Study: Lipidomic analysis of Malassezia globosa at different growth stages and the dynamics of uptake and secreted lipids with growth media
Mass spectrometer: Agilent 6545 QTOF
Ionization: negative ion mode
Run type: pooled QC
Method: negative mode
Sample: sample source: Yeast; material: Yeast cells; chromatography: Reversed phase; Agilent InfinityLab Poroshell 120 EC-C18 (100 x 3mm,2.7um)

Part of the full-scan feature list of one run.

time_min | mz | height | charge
2.57 | 176.020 | 1.3e3 | -
2.57 | 895.607 | 1.3e3 | 1
2.61 | 138.860 | 1.1e3 | -
2.62 | 201.023 | 1.1e3 | -
2.63 | 147.009 | 1.1e3 | -
2.68 | 243.197 | 2.1e3 | -
2.71 | 360.255 | 1.7e3 | -
2.71 | 157.016 | 1.1e3 | -
2.72 | 298.240 | 1.4e3 | -
2.72 | 293.214 | 1.3e3 | -
2.73 | 132.020 | 1.2e3 | -
2.75 | 107.025 | 1.6e3 | -
2.77 | 221.024 | 1.1e3 | -
2.77 | 161.004 | 1.0e3 | -
2.81 | 466.291 | 2.9e3 | 1
2.81 | 476.340 | 1.0e3 | -
2.82 | 1053.865 | 1.2e3 | -
2.82 | 109.041 | 1.5e3 | -
2.83 | 360.255 | 1.5e3 | -
2.87 | 534.291 | 1.2e3 | -
2.87 | 506.299 | 1.1e3 | -
2.87 | 311.170 | 3.1e3 | 1
2.87 | 420.324 | 1.8e3 | -
2.87 | 533.275 | 1.4e3 | -
2.87 | 293.178 | 1.3e3 | -
2.87 | 582.120 | 1.3e3 | 1
2.87 | 487.269 | 1.1e3 | -
2.88 | 533.291 | 1.6e3 | -
2.88 | 861.552 | 1.4e3 | 1
2.88 | 339.201 | 2.4e3 | -
2.88 | 384.255 | 2.1e3 | 1
2.88 | 507.296 | 1.9e3 | -
2.88 | 326.189 | 1.4e3 | -
2.88 | 535.291 | 1.2e3 | -
2.88 | 508.299 | 1.1e3 | -
2.88 | 561.287 | 1.1e3 | -
2.89 | 580.123 | 1.7e3 | -
2.89 | 218.930 | 1.1e3 | -
2.90 | 297.245 | 1.7e3 | -
2.93 | 155.874 | 1.7e3 | -
